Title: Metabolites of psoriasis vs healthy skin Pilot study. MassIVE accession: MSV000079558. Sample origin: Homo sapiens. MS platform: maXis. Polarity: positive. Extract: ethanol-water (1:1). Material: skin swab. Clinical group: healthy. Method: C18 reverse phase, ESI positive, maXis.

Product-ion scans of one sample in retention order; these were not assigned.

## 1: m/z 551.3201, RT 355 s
# mass/charge|I(rel)
89.0589|58.3
97.0715|61.2
113.9686|58.3
119.0778|64.1
125.0914|62.2
127.1095|61.2
169.1042|71.8
193.1253|95.2
201.0860|71.8
224.1782|58.3
226.1978|74.8
251.1300|78.7
301.0974|58.3
428.3117|63.1
463.0631|67.0
535.3185|100.0
549.3553|90.3
551.3194|100.0

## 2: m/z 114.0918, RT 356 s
# mass/charge|I(rel)
111.0232|17.9
114.0915|100.0

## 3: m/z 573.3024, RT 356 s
# mass/charge|I(rel)
108.0934|24.9
149.0992|25.7
151.0744|25.7
175.1446|27.3
215.1745|30.8
225.1706|25.7
227.1258|26.9
243.1611|25.3
313.2737|100.0
314.2792|56.5
333.1686|24.9
382.2354|30.0
413.2611|28.9
429.2300|25.7
525.7648|26.1
539.3008|31.6
539.3552|24.9
555.2999|27.3

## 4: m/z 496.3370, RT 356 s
# mass/charge|I(rel)
86.0955|14.9
124.9959|7.4
171.1086|8.0
173.1351|7.4
184.0735|100.0
184.1121|8.8
186.0757|7.5
281.2094|8.6
313.2795|8.9
317.2100|8.2
362.7691|10.4
437.2199|8.0
439.2382|7.7
463.2853|7.9
467.2088|7.9
467.7639|7.5
471.0588|7.6
496.3379|30.7

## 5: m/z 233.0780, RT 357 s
# mass/charge|I(rel)
111.0462|46.3
173.0802|13.4
215.0287|50.7
217.1040|38.8
219.0321|6.0
233.0778|100.0

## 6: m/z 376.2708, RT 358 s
# mass/charge|I(rel)
93.0749|68.7
97.0991|49.6
133.1001|55.7
143.1068|53.9
217.1430|49.6
242.2167|58.3
253.2170|47.8
255.1313|61.7
261.0748|49.6
283.1430|72.2
295.2280|48.7
297.1474|54.8
340.2564|50.4
359.2446|100.0
359.3050|50.4
368.1925|57.4
371.9747|56.5
374.2172|73.0

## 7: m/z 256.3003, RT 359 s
# mass/charge|I(rel)
93.0672|6.9
95.0821|5.9
97.0644|7.9
126.1030|7.2
144.1096|6.0
149.1332|5.5
160.8599|6.7
163.1496|7.0
167.1424|6.1
171.1762|6.1
172.1738|7.8
181.1575|6.7
191.0850|7.3
216.0443|6.9
219.2082|12.9
237.2210|5.9
239.1585|6.1
256.2996|100.0

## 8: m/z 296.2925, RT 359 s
# mass/charge|I(rel)
95.0821|17.2
105.0724|18.9
108.0914|25.8
117.0797|29.6
121.0973|24.5
149.1259|24.5
153.0944|21.0
161.1525|33.1
185.0871|15.9
232.8781|15.5
261.2160|21.5
264.0704|22.7
275.2507|20.2
277.1702|22.7
278.2801|17.6
279.1961|20.6
279.2326|22.3
296.2951|100.0

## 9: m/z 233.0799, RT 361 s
# mass/charge|I(rel)
97.1010|41.5
155.0686|42.2
163.1473|30.4
174.1043|46.7
189.0815|36.3
192.1059|14.1
197.1589|40.7
212.1380|50.4
215.0375|40.0
217.0976|23.7
217.2089|14.8
218.0564|32.6
223.1051|56.3
233.0777|100.0

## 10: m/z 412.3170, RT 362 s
# mass/charge|I(rel)
95.0840|24.2
97.1068|39.9
114.0726|23.2
135.0773|25.8
159.0947|34.4
171.0989|28.8
199.1315|23.2
221.2263|24.2
261.1001|25.2
263.0761|27.8
300.1943|28.8
301.2112|26.8
320.2535|30.3
334.1996|26.8
366.0132|36.9
379.2443|28.3
395.3304|29.3
412.3188|100.0

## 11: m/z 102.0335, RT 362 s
# mass/charge|I(rel)
88.0220|53.7
89.0232|41.9
90.5256|100.0
99.5313|41.2
100.5274|41.2

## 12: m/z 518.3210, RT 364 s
# mass/charge|I(rel)
104.1079|46.5
137.1344|34.2
139.1180|44.1
146.9818|52.5
214.2130|35.6
227.1644|30.7
243.1608|32.7
307.2025|30.2
309.2582|33.7
358.2279|33.7
370.1818|30.7
371.2153|30.2
394.2598|31.2
459.2472|68.3
460.2531|34.6
465.3158|32.7
515.8089|44.1
518.3250|100.0

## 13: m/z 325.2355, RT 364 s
# mass/charge|I(rel)
95.0840|14.0
99.0836|14.2
125.0973|16.4
135.1143|14.2
156.9979|10.0
213.0799|12.6
223.2090|14.9
239.2123|11.5
243.0494|14.2
271.1630|9.1
288.1590|12.4
289.2466|9.8
292.1955|13.5
299.0073|10.6
306.1444|10.9
307.2632|11.7
308.2664|10.6
325.2346|100.0

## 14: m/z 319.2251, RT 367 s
# mass/charge|I(rel)
93.0653|27.2
106.0882|100.0
151.1109|20.5
173.1324|24.6
206.8465|32.8
207.1383|24.6
241.7865|37.9
246.8982|25.6
264.7815|40.0
283.2130|29.2
299.3121|48.2
300.2289|26.7
300.3563|23.6
301.1700|28.7
301.2110|27.2
303.2850|22.6
317.2857|95.4
319.2268|82.6

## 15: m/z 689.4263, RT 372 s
# mass/charge|I(rel)
113.0600|64.5
139.0829|55.7
159.0822|58.1
197.1309|64.5
211.1488|54.8
245.2019|55.7
345.2061|62.9
401.2141|100.0
455.3512|61.3
629.4113|70.9
653.4029|58.1
656.4276|66.9
671.4146|55.7
673.3894|60.5
686.4308|60.5
687.3978|62.1
687.4421|69.3
689.4261|68.6

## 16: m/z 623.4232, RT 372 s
# mass/charge|I(rel)
99.0480|28.1
107.0871|28.1
192.8891|33.3
195.1042|28.1
222.8349|26.8
250.9191|30.7
270.0773|28.1
283.2632|26.4
296.1952|26.8
305.1505|34.6
313.2814|26.8
319.2206|38.5
458.2548|28.6
461.2599|26.8
555.3656|35.1
577.2730|28.1
606.4072|30.3
623.4250|100.0

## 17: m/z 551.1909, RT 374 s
# mass/charge|I(rel)
105.0328|29.9
123.0784|17.9
149.0609|100.0
149.0893|14.6
171.0980|14.8
183.1018|22.7
193.0863|29.9
242.2905|14.4
287.1709|15.3
334.0978|14.8
345.9967|18.2
353.2673|16.5
432.2909|16.0
515.3955|13.9
537.9959|16.0
548.3032|16.7
549.2932|26.1
549.4081|17.0

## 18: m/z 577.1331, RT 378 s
# mass/charge|I(rel)
147.1057|27.4
149.0385|24.1
149.1299|22.9
234.0839|23.7
245.0681|22.9
347.2184|24.4
365.1388|100.0
366.1430|23.7
379.3181|23.3
385.0933|22.9
398.2293|24.1
417.3081|25.6
496.3716|23.3
514.2728|23.7
523.7244|23.3
542.4089|30.1
543.4003|22.6
577.1385|56.8

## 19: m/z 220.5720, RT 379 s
# mass/charge|I(rel)
105.0323|100.0
130.8346|4.9
144.9221|39.4
159.0622|49.2
161.0945|45.1
163.0762|37.7
165.0905|43.4
179.0014|37.7
184.8384|45.1
197.0110|36.9
202.0882|21.3
209.0669|54.9
215.0227|33.6

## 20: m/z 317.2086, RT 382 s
# mass/charge|I(rel)
85.0253|25.3
111.1181|27.6
125.1360|24.0
127.0715|33.9
134.1088|22.6
147.1154|29.9
149.0575|22.6
177.1252|31.2
211.1645|23.1
245.2146|29.0
263.2304|41.6
276.1487|32.6
277.2035|24.4
282.3120|51.6
283.3226|45.7
290.8822|23.1
299.0866|37.5
317.2058|100.0

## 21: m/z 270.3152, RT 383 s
# mass/charge|I(rel)
109.1002|13.7
119.0886|16.1
125.0676|13.7
127.1073|13.5
149.0918|16.4
164.1517|14.9
207.2442|14.2
208.2241|15.6
223.2060|12.0
251.1994|9.8
251.2277|2.7
253.2231|8.8
270.3171|100.0

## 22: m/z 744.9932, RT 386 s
# mass/charge|I(rel)
133.0839|100.0
147.0849|42.6
155.0985|46.9
177.1123|42.0
202.9680|46.9
227.1266|63.6
247.2076|69.8
258.1821|47.6
363.1779|72.2
398.1142|43.8
483.3705|48.8
537.3556|43.2
540.3644|42.6
627.3355|44.5
649.4429|43.8
735.9789|62.4
743.4255|69.2
744.9939|98.8

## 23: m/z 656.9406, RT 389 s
# mass/charge|I(rel)
89.0571|40.1
144.0758|44.0
155.0982|45.1
169.1249|61.5
187.1129|42.9
221.1432|48.4
227.2099|39.0
247.2035|47.2
265.1553|61.0
339.7209|39.6
457.2594|40.7
561.3999|100.0
562.4006|41.2
577.3762|39.6
622.3341|42.9
641.4630|48.4
648.4155|40.1
656.9452|59.9

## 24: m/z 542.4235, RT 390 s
# mass/charge|I(rel)
87.0814|35.3
133.0834|79.7
173.0826|42.2
175.0918|33.7
177.1152|35.3
191.1316|35.8
195.1430|35.8
209.1171|37.4
211.1440|34.2
323.2502|48.7
371.2202|44.4
498.5395|44.9
508.4093|35.8
525.3933|98.9
539.3453|43.8
540.3226|38.5
540.3638|43.8
542.4291|100.0

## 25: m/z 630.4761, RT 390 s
# mass/charge|I(rel)
125.0937|31.0
129.0940|25.3
165.1159|25.7
167.1170|26.0
173.0983|24.9
177.1073|29.1
210.1447|29.1
285.1936|34.1
316.1767|24.9
357.2708|29.5
369.2242|24.5
450.3059|26.0
455.2254|24.9
595.2212|26.0
613.4662|41.4
614.4492|33.0
628.4022|41.0
630.4807|100.0

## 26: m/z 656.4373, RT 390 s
# mass/charge|I(rel)
121.1021|28.6
123.1182|30.3
127.1140|34.6
133.0847|40.3
175.0944|48.9
184.0735|82.3
189.1082|29.9
227.1993|100.0
245.1546|35.9
259.1685|29.0
435.1934|32.5
469.2873|28.6
552.2310|29.0
561.4053|66.7
640.3406|39.0
653.4159|60.2
654.4249|30.3
656.4320|92.6

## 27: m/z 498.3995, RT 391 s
# mass/charge|I(rel)
89.0608|31.3
99.0797|18.4
133.0848|33.0
133.1053|19.9
149.0992|17.0
151.1110|24.9
161.0945|17.8
163.0711|17.0
173.0958|17.0
177.1193|18.7
196.7655|24.0
327.2024|18.1
328.2051|18.1
413.7461|17.8
459.3833|17.0
481.3698|100.0
482.3740|28.1
498.4014|46.2

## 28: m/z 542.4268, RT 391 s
# mass/charge|I(rel)
109.0691|28.3
139.0806|29.5
139.1134|29.1
147.1226|27.1
151.8989|25.5
174.9657|27.5
177.1157|46.6
189.1115|56.6
217.1678|27.5
221.1408|38.3
231.1853|31.9
333.2157|26.3
474.7876|29.5
498.5353|25.9
525.4100|59.4
526.3953|26.3
538.3608|31.5
542.4322|100.0

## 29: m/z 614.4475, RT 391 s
# mass/charge|I(rel)
109.1002|28.9
133.0847|26.9
163.0762|26.0
227.2021|100.0
245.1397|30.6
247.2000|35.5
263.1731|27.3
337.1062|31.8
414.7576|29.8
427.1607|26.0
427.3210|26.9
469.3000|29.3
502.8813|27.7
597.4309|62.0
604.4062|42.6
612.4096|63.2
612.8980|32.2
614.4461|88.4

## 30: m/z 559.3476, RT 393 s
# mass/charge|I(rel)
125.0940|24.3
153.0969|29.5
166.0932|18.8
193.1294|18.8
195.9242|22.3
227.1289|48.5
272.0837|23.0
281.1760|17.5
371.2423|100.0
372.2460|42.5
397.2219|54.5
398.1262|18.5
415.2332|41.7
416.2388|25.5
499.3465|30.5
541.3342|97.0
542.3405|35.0
556.4340|26.2

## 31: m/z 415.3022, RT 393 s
# mass/charge|I(rel)
109.1065|16.9
125.0937|16.6
135.0820|16.0
151.0987|17.2
158.1584|19.4
169.0113|16.0
175.1471|17.8
179.7975|21.2
187.0205|17.5
203.1465|19.7
207.0353|17.8
301.1459|17.2
341.2506|14.8
346.1375|18.2
413.1034|15.1
413.1928|16.6
413.2489|15.4
415.3023|100.0

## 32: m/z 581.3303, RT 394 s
# mass/charge|I(rel)
137.1345|8.5
140.0681|11.0
199.0952|9.2
227.1227|12.2
279.2392|8.9
284.3282|15.0
292.2364|10.6
298.1692|8.6
393.2202|13.3
407.3617|9.1
437.2142|14.9
501.3578|9.3
515.3823|9.2
534.8424|10.2
578.3989|10.6
579.3502|12.4
579.3841|13.6
581.3279|100.0

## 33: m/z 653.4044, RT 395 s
# mass/charge|I(rel)
95.0866|34.3
146.0995|35.4
211.0947|62.8
227.1466|33.7
263.1988|34.9
343.1481|34.3
537.3417|36.6
551.4513|39.4
573.3820|36.6
621.3951|43.4
634.3284|40.6
636.3629|50.3
638.4025|54.3
650.4503|41.1
651.3694|39.4
651.4062|100.0
651.4724|52.6
653.3984|34.9

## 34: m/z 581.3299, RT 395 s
# mass/charge|I(rel)
102.0661|50.7
133.0891|100.0
165.0981|48.5
195.1237|54.5
196.1024|42.5
243.1517|40.3
255.1692|56.0
275.0594|43.3
303.1951|41.8
306.2419|51.5
319.2241|52.2
342.2134|45.5
407.2534|60.4
413.3135|44.0
447.2697|41.0
530.2457|50.7
578.4199|41.0
579.2234|42.5

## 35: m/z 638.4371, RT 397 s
# mass/charge|I(rel)
115.0779|21.3
133.0839|28.4
181.0578|24.4
184.0740|100.0
184.1047|20.2
231.2215|17.9
246.1148|18.2
267.1189|18.2
273.2193|17.9
335.1853|19.9
340.3074|18.2
387.2199|19.3
398.2371|22.4
408.2086|17.9
418.2343|18.8
419.3450|19.0
602.4648|19.3
638.4333|52.3

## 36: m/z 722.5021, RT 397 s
# mass/charge|I(rel)
147.0815|12.3
167.1093|21.3
219.1438|12.9
249.1398|13.9
275.1417|11.9
297.2327|15.1
309.1186|12.1
327.1398|13.9
351.0516|13.9
389.2120|11.7
394.2325|12.1
479.2542|11.9
493.3554|12.5
656.1575|11.7
705.4738|17.7
708.1155|12.1
719.3939|14.3
722.5042|100.0

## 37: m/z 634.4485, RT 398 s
# mass/charge|I(rel)
97.1048|19.6
133.0884|21.3
149.1005|15.4
149.1379|13.7
178.1060|16.2
203.1888|16.5
215.1422|14.3
227.1285|17.1
247.2044|16.3
257.1353|13.7
315.7349|15.4
335.1269|15.4
337.0997|13.5
453.3383|17.7
471.3345|19.8
535.7712|14.5
591.3473|15.8
634.4520|100.0

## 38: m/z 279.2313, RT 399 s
# mass/charge|I(rel)
109.1022|27.4
117.0688|35.2
125.1322|37.4
127.1027|35.2
131.0847|26.2
135.1176|29.6
137.1740|29.1
149.0238|25.1
153.0943|33.0
153.1300|74.3
154.1365|27.9
173.1192|31.8
205.1174|25.1
217.1003|25.7
218.0474|33.0
233.1449|35.7
243.0338|25.7
279.2280|100.0

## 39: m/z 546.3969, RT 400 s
# mass/charge|I(rel)
115.0279|33.2
123.1160|46.6
133.0875|77.7
157.0900|30.7
203.1180|29.0
227.1270|37.8
261.1707|31.9
291.2303|33.6
291.2488|32.8
339.2462|31.1
371.2001|33.6
399.2492|29.8
403.2290|32.3
425.3955|28.1
527.3288|27.7
529.3742|44.1
530.3726|49.2
546.3951|100.0

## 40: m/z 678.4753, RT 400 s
# mass/charge|I(rel)
93.0690|39.9
124.0871|38.9
131.0915|32.7
133.0897|56.2
161.1297|30.8
166.1315|29.3
177.1214|31.2
185.0681|29.8
291.2329|31.2
327.1930|35.1
337.1315|34.6
419.3244|30.8
449.2644|43.8
449.3107|29.8
450.2636|29.3
661.4500|49.5
676.5860|34.1
678.4767|100.0

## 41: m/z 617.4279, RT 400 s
# mass/charge|I(rel)
101.0623|87.2
133.0871|78.2
135.1212|100.0
199.1007|83.3
199.1343|87.2
227.1195|82.0
231.2032|79.5
236.9883|79.5
274.3376|83.3
315.2300|70.5
337.1899|70.5
385.0111|79.5
389.2550|78.2
407.3031|76.9
413.3213|82.0
436.3261|76.9
450.7024|92.3
606.8788|84.6

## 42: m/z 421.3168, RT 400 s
# mass/charge|I(rel)
83.0841|30.7
95.0859|33.5
109.1002|31.2
117.0946|33.0
125.0981|31.8
156.9929|35.8
171.0980|48.3
177.1628|33.0
239.1568|31.2
256.1098|31.2
323.1929|38.1
360.1533|35.2
379.2249|36.4
385.2062|36.4
393.7706|36.9
399.7101|32.4
413.2566|35.2
419.2763|100.0

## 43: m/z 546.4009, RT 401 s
# mass/charge|I(rel)
105.1131|20.5
123.1226|22.0
125.0937|31.0
137.1531|19.6
177.1126|35.1
191.1124|20.5
209.1207|28.6
247.2068|32.7
291.2303|41.4
292.2363|23.8
390.3384|19.9
403.2234|25.0
467.3147|36.3
499.3394|25.6
525.3359|20.8
529.3757|50.6
530.3806|28.9
546.4052|100.0

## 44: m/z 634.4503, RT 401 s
# mass/charge|I(rel)
89.0591|58.7
107.0891|66.1
133.0915|54.2
133.1091|55.0
221.1436|67.0
227.1196|64.2
253.1250|52.3
257.1672|52.3
261.1419|54.2
278.2003|52.3
289.1756|56.9
343.2954|54.2
365.2379|55.0
402.2499|60.5
454.3394|51.4
536.2869|54.2
632.3942|57.8
634.4518|100.0

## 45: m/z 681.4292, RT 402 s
# mass/charge|I(rel)
83.0461|16.8
97.0324|16.8
123.1204|16.8
151.0376|19.0
171.0997|23.0
199.1120|17.6
227.1226|29.8
232.1746|17.0
248.1712|17.0
279.1772|18.8
291.2362|17.9
490.3705|16.8
522.7147|17.9
623.3264|19.9
663.4954|17.9
679.4146|16.8
679.4551|31.8
681.4307|100.0

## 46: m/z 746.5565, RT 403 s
# mass/charge|I(rel)
100.0854|16.1
133.0899|18.5
169.0970|19.5
227.1241|22.0
245.1379|22.5
299.1618|16.1
312.2545|16.1
317.1565|16.5
321.1305|15.3
385.1839|21.2
400.2309|18.5
447.3029|15.3
491.2203|20.0
557.3533|15.3
674.5294|15.3
729.5430|16.5
743.4515|17.8
746.5623|100.0

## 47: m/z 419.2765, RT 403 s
# mass/charge|I(rel)
104.0701|16.5
107.0870|17.1
125.0914|14.7
133.0884|24.9
134.0856|14.7
163.0774|17.1
172.1449|30.0
201.1480|15.0
221.1169|17.4
233.8800|26.7
245.1397|15.9
247.0418|16.2
261.1289|21.9
277.0938|20.1
298.2842|15.3
305.1537|18.6
318.2904|15.0
419.2770|100.0

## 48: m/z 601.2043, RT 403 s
# mass/charge|I(rel)
95.0510|7.5
151.0661|7.1
159.0695|7.5
219.1083|6.9
227.1176|7.0
233.0797|13.3
234.0891|6.8
245.1363|7.0
284.2642|6.7
299.1652|8.1
381.0957|10.3
382.0961|8.6
410.1827|7.4
441.6740|6.9
479.1653|10.1
502.8138|7.2
567.3187|11.2
601.2025|100.0

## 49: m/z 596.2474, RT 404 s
# mass/charge|I(rel)
105.0363|14.7
149.0598|44.9
149.0796|14.9
163.0749|100.0
171.0173|12.9
193.0856|35.1
221.1156|14.3
229.1612|20.0
277.1632|14.5
283.1592|13.5
297.2496|13.7
299.3130|13.1
341.1078|17.3
369.1360|15.5
399.1521|14.9
517.3664|15.1
579.2610|16.5
594.3761|15.1

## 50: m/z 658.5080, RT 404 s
# mass/charge|I(rel)
117.0933|29.4
125.1300|29.4
133.0838|59.3
187.1127|30.8
215.1450|29.9
229.1492|29.9
277.2162|29.4
281.1456|32.6
319.2294|34.8
345.2463|39.8
351.2246|34.8
409.3158|38.0
453.3395|39.4
455.3184|30.3
469.3236|35.7
472.3546|43.4
655.4134|30.8
658.5040|100.0

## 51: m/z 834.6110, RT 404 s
# mass/charge|I(rel)
133.0950|35.1
167.1066|30.4
219.1289|29.0
226.9517|32.3
253.1121|27.6
277.2228|29.4
316.1765|27.1
426.2321|29.4
432.2205|28.5
469.2692|38.3
473.2309|27.1
507.3069|30.4
654.4572|28.5
722.1654|31.8
831.5115|33.6
832.0101|29.0
832.4904|34.1
834.6111|100.0

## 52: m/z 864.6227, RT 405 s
# mass/charge|I(rel)
97.1049|7.7
112.1024|7.4
113.1319|7.0
133.0872|13.2
169.1250|6.8
253.0744|7.1
304.2379|7.1
349.1898|8.5
355.2207|6.7
369.1617|8.5
519.3796|6.7
571.8312|6.8
602.3722|10.2
847.6094|11.7
861.4871|8.3
861.5266|8.3
862.5219|13.4
864.6256|100.0

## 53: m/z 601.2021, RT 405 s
# mass/charge|I(rel)
89.0608|6.4
133.0883|11.2
173.1393|6.1
186.9824|7.3
225.1288|6.3
323.2253|6.1
371.2194|8.9
381.0979|7.7
401.1743|6.3
415.2559|21.2
416.2565|6.5
443.3577|6.2
479.1633|8.6
503.3226|6.6
596.3810|6.1
598.2905|6.9
599.3482|6.8
601.2017|100.0

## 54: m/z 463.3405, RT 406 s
# mass/charge|I(rel)
89.0605|100.0
151.0669|38.1
156.1124|38.1
175.0997|34.4
188.0986|40.2
221.1348|35.4
232.1292|38.6
243.1610|32.3
315.2972|37.0
335.1490|33.3
343.1592|34.9
362.2314|81.5
376.2539|31.7
411.2226|33.3
453.3211|34.4
457.7981|33.9
461.2827|38.6
461.3495|33.3

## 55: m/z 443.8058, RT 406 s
# mass/charge|I(rel)
83.0823|62.0
85.0985|61.1
133.0885|54.6
143.0732|66.7
144.0737|53.7
153.1682|63.0
184.0689|60.2
210.1166|69.4
245.2299|56.5
250.2425|70.4
254.1452|63.9
265.2928|53.7
294.7599|57.4
315.1808|61.1
351.1960|55.6
351.7038|100.0
407.3190|52.8
442.3056|62.0

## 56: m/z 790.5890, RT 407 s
# mass/charge|I(rel)
113.1362|33.3
133.0868|46.1
141.8254|32.9
177.1154|72.4
193.8789|25.5
229.1436|26.3
244.1821|28.8
361.2486|26.3
390.1934|28.4
403.2477|25.9
475.3227|40.7
691.4199|30.9
732.4440|27.6
748.9889|25.9
773.5498|27.6
787.4369|28.8
788.4817|25.9
790.5938|100.0

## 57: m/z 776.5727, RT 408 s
# mass/charge|I(rel)
112.1340|10.9
127.1521|11.0
133.0871|35.0
169.1940|14.2
175.1156|11.2
254.1477|11.3
257.2457|13.7
282.1635|12.9
301.2714|13.2
325.2657|9.8
353.2191|9.9
497.3952|17.0
541.1735|10.1
607.8837|9.8
673.4102|10.4
708.0153|11.3
774.7071|11.2
776.5723|100.0

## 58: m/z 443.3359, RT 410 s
# mass/charge|I(rel)
80.8864|10.1
95.0876|8.9
97.0650|8.6
97.0990|8.6
109.0691|8.2
123.0763|8.7
125.0559|10.2
127.0848|7.9
143.0709|15.5
153.0944|9.0
199.1092|8.2
200.1541|9.1
301.2458|7.9
385.1868|8.3
385.3390|8.9
399.7659|9.1
404.2420|10.1
443.3348|100.0

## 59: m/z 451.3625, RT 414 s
# mass/charge|I(rel)
87.0739|22.4
89.0598|42.3
113.1328|20.8
133.0864|51.7
177.1134|48.3
195.8212|20.8
235.1684|21.4
258.2491|37.2
283.1756|30.2
283.3367|21.1
284.1772|29.6
292.1717|21.4
315.3042|29.0
403.3311|21.4
440.8308|26.9
442.2969|38.4
449.3302|26.3
451.3598|100.0

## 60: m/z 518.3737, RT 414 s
# mass/charge|I(rel)
79.0570|25.5
89.0608|33.5
151.0718|26.4
155.1056|26.9
176.1165|26.9
188.1031|27.8
199.1313|28.2
227.1286|27.8
299.0966|26.4
349.2102|37.0
417.2353|26.9
439.3462|30.4
441.3458|26.0
483.3304|26.4
508.8321|28.2
515.9464|32.2
516.3890|29.5
518.3738|100.0

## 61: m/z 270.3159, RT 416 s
# mass/charge|I(rel)
135.9059|5.3
136.8810|8.3
233.2363|9.2
253.2517|2.2
270.3176|100.0

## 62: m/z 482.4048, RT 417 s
# mass/charge|I(rel)
85.1004|12.8
89.0608|28.2
99.1153|32.9
111.0713|16.5
133.0852|22.9
134.0950|21.2
183.1773|15.4
219.0052|18.8
245.1553|14.1
283.1753|19.0
293.2569|13.7
294.1665|13.9
406.2054|15.2
465.3810|100.0
466.3854|37.4
467.4071|13.5
472.8424|13.5
482.4016|59.2

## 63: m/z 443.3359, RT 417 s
# mass/charge|I(rel)
111.1153|4.7
142.1191|4.0
151.1452|4.1
159.0948|5.0
217.1298|4.7
273.2211|4.8
284.0032|4.0
299.2574|5.4
351.2865|4.2
355.2134|4.1
367.1859|4.8
385.1442|5.3
425.3057|4.5
425.3385|4.5
426.3559|4.9
437.2406|4.2
441.3907|4.8
443.3352|100.0

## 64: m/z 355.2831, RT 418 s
# mass/charge|I(rel)
91.0473|9.5
116.0880|9.3
147.1177|10.1
239.2400|10.9
291.0854|8.1
299.2583|8.9
303.1120|8.1
303.2816|14.6
308.3328|8.1
331.3132|7.9
332.3127|9.1
335.2873|8.9
338.3404|28.9
339.3512|17.6
346.2041|10.9
353.2415|8.9
353.3199|10.9
355.2809|100.0

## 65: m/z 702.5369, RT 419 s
# mass/charge|I(rel)
91.0529|9.8
113.1318|9.1
133.0857|14.9
143.1089|12.3
151.0400|10.1
165.1618|9.4
173.0957|15.9
227.1675|10.1
245.1427|9.7
322.2823|11.0
496.3270|9.1
503.3001|9.8
617.3771|10.0
683.4285|11.1
685.5067|13.6
685.6550|9.1
699.4391|11.7
702.5359|100.0

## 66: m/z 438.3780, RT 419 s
# mass/charge|I(rel)
133.0860|31.1
156.0975|17.7
177.1152|20.1
180.9899|65.6
181.0203|15.8
183.2310|14.9
199.0025|15.8
239.1482|36.5
295.1627|13.8
340.2087|13.6
340.7145|14.2
372.2388|13.3
413.1395|14.0
421.3553|100.0
421.4277|13.8
422.3580|31.1
423.2490|28.7
425.2145|15.3

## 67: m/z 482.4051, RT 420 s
# mass/charge|I(rel)
89.0609|19.6
98.9273|15.3
113.1358|19.8
117.0903|15.1
127.1486|13.4
133.0878|29.3
144.9747|14.2
151.1158|14.7
163.0405|16.4
177.1139|36.2
183.2181|13.8
283.1773|32.3
298.1553|16.8
394.7812|16.6
465.3795|81.1
466.3828|44.6
467.3839|21.1
482.4013|100.0

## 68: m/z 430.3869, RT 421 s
# mass/charge|I(rel)
122.1033|19.4
159.0871|20.4
192.0946|19.4
194.1278|19.7
205.0177|19.0
232.1381|23.2
235.1616|19.7
245.9556|17.7
264.1831|24.9
297.2393|23.2
311.2944|100.0
312.2961|27.3
329.1838|43.9
349.2397|20.4
378.1918|21.4
396.3348|17.7
428.7023|22.8
430.3859|64.7

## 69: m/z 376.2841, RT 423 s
# mass/charge|I(rel)
89.0608|9.9
93.0690|10.4
95.0846|10.4
111.0817|9.9
123.0872|12.7
151.0980|10.9
153.1311|11.1
162.1381|12.7
173.9860|11.3
189.1632|11.4
195.1239|12.9
196.1242|10.6
210.1416|11.3
243.0337|11.6
302.2505|10.6
323.1714|15.1
365.7013|11.1
376.2875|100.0

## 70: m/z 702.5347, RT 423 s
# mass/charge|I(rel)
89.0608|7.0
117.1105|9.1
133.0857|20.9
135.0981|7.1
177.1083|17.9
207.1353|6.5
221.1465|8.7
257.1607|6.8
283.2648|9.7
298.3166|6.8
371.2536|7.7
414.2271|6.7
499.2275|6.7
503.3028|10.3
685.5068|15.6
686.5056|9.9
698.1050|7.2
702.5358|100.0

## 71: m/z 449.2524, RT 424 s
# mass/charge|I(rel)
133.0815|26.5
134.0119|29.7
155.0684|29.7
160.0841|23.7
209.0911|25.1
247.0980|32.4
249.1303|28.8
295.2310|28.8
304.9350|31.1
340.2045|38.4
342.1985|29.7
369.2998|100.0
369.3486|31.1
373.2788|25.1
383.1605|24.2
392.3045|26.5
435.3466|28.3
439.2627|31.1

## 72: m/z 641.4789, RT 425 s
# mass/charge|I(rel)
95.0814|43.9
159.1147|39.6
165.0903|37.2
178.1140|42.7
183.0587|40.8
211.1053|43.3
238.1280|40.8
275.1844|65.2
278.1339|37.2
308.2069|48.2
419.3040|43.3
437.3490|39.0
442.2802|42.1
459.2773|61.0
543.2004|42.1
559.3168|39.6
639.4189|100.0
641.4750|47.6

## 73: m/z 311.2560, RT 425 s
# mass/charge|I(rel)
111.9613|25.9
113.1360|60.2
142.0905|35.7
149.1306|36.4
191.1095|50.3
194.0697|39.9
277.2527|28.0
279.1227|4.2
295.1182|21.7
305.1919|30.1
306.7045|24.5
311.2579|100.0

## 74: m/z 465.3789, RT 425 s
# mass/charge|I(rel)
89.0589|100.0
95.0801|34.8
138.1420|55.1
152.9984|39.8
161.0312|48.6
171.0772|35.5
209.1601|43.5
240.1632|51.5
264.2414|46.4
283.1802|55.1
299.2134|48.6
313.1791|48.6
339.2958|42.7
350.7907|42.7
367.1893|37.0
425.2888|37.0
450.3521|42.7
458.9270|40.6
